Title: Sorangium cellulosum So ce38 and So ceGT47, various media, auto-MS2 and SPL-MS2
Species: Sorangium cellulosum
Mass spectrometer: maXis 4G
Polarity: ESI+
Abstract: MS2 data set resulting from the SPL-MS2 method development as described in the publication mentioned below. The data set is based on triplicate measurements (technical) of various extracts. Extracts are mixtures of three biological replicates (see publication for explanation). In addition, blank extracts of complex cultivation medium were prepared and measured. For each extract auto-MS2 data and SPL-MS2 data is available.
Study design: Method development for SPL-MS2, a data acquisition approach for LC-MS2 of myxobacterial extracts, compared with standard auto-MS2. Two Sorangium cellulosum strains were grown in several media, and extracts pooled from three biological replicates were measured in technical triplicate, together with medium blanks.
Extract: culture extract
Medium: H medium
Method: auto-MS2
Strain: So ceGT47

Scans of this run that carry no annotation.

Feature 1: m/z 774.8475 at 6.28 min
mz: 589.341, int: 8
mz: 588.338, int: 24
mz: 560.343, int: 3
mz: 477.260, int: 4
mz: 476.258, int: 29
mz: 475.255, int: 100
mz: 448.263, int: 2
mz: 447.259, int: 7
mz: 388.222, int: 3
mz: 378.191, int: 3
mz: 377.189, int: 22
mz: 376.186, int: 99
mz: 360.228, int: 3
mz: 342.202, int: 2
mz: 331.165, int: 6
mz: 300.191, int: 9
mz: 247.144, int: 5
mz: 230.121, int: 3
mz: 229.119, int: 20
mz: 219.150, int: 3
mz: 201.123, int: 3
mz: 187.108, int: 10

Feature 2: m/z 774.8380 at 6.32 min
mz: 590.343, int: 2
mz: 589.340, int: 8
mz: 588.337, int: 23
mz: 560.342, int: 3
mz: 489.268, int: 3
mz: 477.260, int: 4
mz: 476.257, int: 29
mz: 475.255, int: 99
mz: 448.261, int: 2
mz: 447.259, int: 8
mz: 388.221, int: 2
mz: 378.191, int: 3
mz: 377.189, int: 22
mz: 376.186, int: 100
mz: 360.228, int: 2
mz: 342.202, int: 2
mz: 331.164, int: 4
mz: 301.194, int: 2
mz: 300.192, int: 11
mz: 247.144, int: 8
mz: 230.122, int: 3
mz: 229.118, int: 23
mz: 219.150, int: 4
mz: 201.123, int: 5
mz: 187.108, int: 12

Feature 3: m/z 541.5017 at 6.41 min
mz: 450.234, int: 3
mz: 410.171, int: 4
mz: 382.176, int: 2
mz: 365.150, int: 8
mz: 306.175, int: 4
mz: 302.103, int: 4
mz: 295.143, int: 2
mz: 281.176, int: 3
mz: 280.173, int: 17
mz: 279.171, int: 60
mz: 267.149, int: 9
mz: 265.111, int: 3
mz: 264.105, int: 10
mz: 263.103, int: 40
mz: 262.144, int: 4
mz: 245.090, int: 4
mz: 236.112, int: 15
mz: 235.108, int: 100
mz: 233.165, int: 3
mz: 218.081, int: 3
mz: 217.098, int: 4
mz: 201.123, int: 2
mz: 197.129, int: 3

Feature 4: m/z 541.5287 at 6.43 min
mz: 529.801, int: 9
mz: 522.231, int: 5
mz: 509.259, int: 5
mz: 504.768, int: 6
mz: 498.230, int: 7
mz: 454.266, int: 7
mz: 410.175, int: 6
mz: 390.202, int: 5
mz: 280.172, int: 11
mz: 279.170, int: 68
mz: 267.145, int: 7
mz: 264.108, int: 12
mz: 263.103, int: 67
mz: 236.111, int: 18
mz: 235.108, int: 100
mz: 233.166, int: 10
mz: 217.098, int: 8
mz: 211.146, int: 5
mz: 201.122, int: 5

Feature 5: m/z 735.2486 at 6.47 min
mz: 733.413, int: 9
mz: 605.335, int: 16
mz: 604.332, int: 35
mz: 576.336, int: 6
mz: 476.292, int: 15
mz: 475.290, int: 61
mz: 473.294, int: 7
mz: 471.277, int: 6
mz: 447.295, int: 19
mz: 443.249, int: 7
mz: 377.225, int: 23
mz: 376.222, int: 100
mz: 360.213, int: 9
mz: 359.213, int: 12
mz: 358.210, int: 42
mz: 342.201, int: 8
mz: 328.220, int: 6
mz: 314.207, int: 9
mz: 264.142, int: 9
mz: 263.139, int: 49
mz: 261.144, int: 9
mz: 246.131, int: 7
mz: 245.128, int: 32
mz: 243.134, int: 11
mz: 235.145, int: 14
mz: 229.119, int: 6
mz: 227.104, int: 7
mz: 215.139, int: 6

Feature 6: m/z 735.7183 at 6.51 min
mz: 733.413, int: 6
mz: 733.389, int: 7
mz: 717.412, int: 6
mz: 605.334, int: 16
mz: 604.331, int: 51
mz: 514.277, int: 5
mz: 476.293, int: 19
mz: 475.289, int: 48
mz: 473.292, int: 12
mz: 448.297, int: 8
mz: 447.295, int: 25
mz: 377.226, int: 26
mz: 376.223, int: 100
mz: 360.214, int: 10
mz: 359.212, int: 14
mz: 358.211, int: 51
mz: 342.202, int: 10
mz: 314.209, int: 9
mz: 291.130, int: 6
mz: 264.142, int: 9
mz: 263.138, int: 59
mz: 261.145, int: 15
mz: 246.133, int: 6
mz: 245.129, int: 37
mz: 243.134, int: 12
mz: 235.143, int: 18
mz: 229.119, int: 10
mz: 215.140, int: 6

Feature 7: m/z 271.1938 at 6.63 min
mz: 254.052, int: 12
mz: 253.049, int: 52
mz: 244.068, int: 11
mz: 243.065, int: 100
mz: 216.076, int: 16
mz: 215.070, int: 80
mz: 197.059, int: 19
mz: 187.076, int: 11
mz: 153.020, int: 12

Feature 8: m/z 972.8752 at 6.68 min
mz: 701.378, int: 6
mz: 700.372, int: 23
mz: 699.369, int: 38
mz: 671.378, int: 6
mz: 588.291, int: 7
mz: 587.288, int: 33
mz: 586.285, int: 100
mz: 559.292, int: 9
mz: 558.291, int: 18
mz: 489.225, int: 5
mz: 488.220, int: 22
mz: 487.217, int: 66
mz: 460.225, int: 4
mz: 459.221, int: 14
mz: 388.229, int: 6
mz: 387.224, int: 16
mz: 341.176, int: 3
mz: 340.149, int: 5
mz: 275.142, int: 6
mz: 274.140, int: 47
mz: 247.145, int: 4
mz: 219.148, int: 3

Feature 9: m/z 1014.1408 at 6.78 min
mz: 828.432, int: 19
mz: 827.426, int: 46
mz: 799.425, int: 7
mz: 716.349, int: 11
mz: 715.346, int: 38
mz: 714.344, int: 93
mz: 699.369, int: 18
mz: 686.351, int: 8
mz: 617.278, int: 7
mz: 616.277, int: 45
mz: 615.276, int: 100
mz: 587.286, int: 23
mz: 586.285, int: 37
mz: 558.290, int: 12
mz: 488.221, int: 13
mz: 487.217, int: 27
mz: 470.211, int: 7
mz: 469.210, int: 28
mz: 468.207, int: 86
mz: 459.224, int: 10
mz: 441.216, int: 9
mz: 440.212, int: 37
mz: 429.233, int: 12
mz: 355.125, int: 15
mz: 317.151, int: 8
mz: 316.149, int: 24
mz: 300.191, int: 11
mz: 241.192, int: 10

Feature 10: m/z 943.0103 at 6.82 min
mz: 701.376, int: 3
mz: 700.372, int: 16
mz: 699.369, int: 32
mz: 671.373, int: 6
mz: 588.293, int: 6
mz: 587.288, int: 36
mz: 586.286, int: 100
mz: 560.299, int: 2
mz: 559.293, int: 6
mz: 558.291, int: 22
mz: 489.226, int: 5
mz: 488.220, int: 24
mz: 487.218, int: 79
mz: 460.224, int: 6
mz: 459.223, int: 15
mz: 456.283, int: 2
mz: 358.217, int: 3
mz: 357.213, int: 14
mz: 340.150, int: 9
mz: 312.153, int: 2
mz: 245.132, int: 6
mz: 244.129, int: 44
mz: 241.191, int: 3
mz: 219.149, int: 2

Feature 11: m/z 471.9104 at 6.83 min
mz: 460.226, int: 7
mz: 459.222, int: 20
mz: 457.281, int: 6
mz: 376.181, int: 5
mz: 361.233, int: 5
mz: 360.230, int: 12
mz: 357.212, int: 17
mz: 341.154, int: 7
mz: 340.149, int: 30
mz: 313.157, int: 6
mz: 312.156, int: 22
mz: 294.145, int: 5
mz: 282.179, int: 5
mz: 261.159, int: 19
mz: 247.145, int: 25
mz: 246.134, int: 6
mz: 245.133, int: 18
mz: 244.129, int: 100
mz: 241.190, int: 6
mz: 233.165, int: 11
mz: 227.067, int: 12
mz: 225.194, int: 5
mz: 219.150, int: 32
mz: 211.145, int: 13
mz: 201.123, int: 7
mz: 199.073, int: 6
mz: 185.165, int: 8
mz: 169.097, int: 12

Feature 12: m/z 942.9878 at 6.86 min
mz: 701.376, int: 3
mz: 700.372, int: 18
mz: 699.370, int: 35
mz: 671.372, int: 3
mz: 588.290, int: 6
mz: 587.288, int: 29
mz: 586.286, int: 100
mz: 559.294, int: 6
mz: 558.290, int: 18
mz: 489.224, int: 5
mz: 488.220, int: 21
mz: 487.218, int: 71
mz: 460.225, int: 4
mz: 459.222, int: 15
mz: 360.226, int: 2
mz: 358.216, int: 4
mz: 357.213, int: 16
mz: 340.149, int: 10
mz: 312.156, int: 2
mz: 245.132, int: 7
mz: 244.129, int: 39
mz: 219.149, int: 3
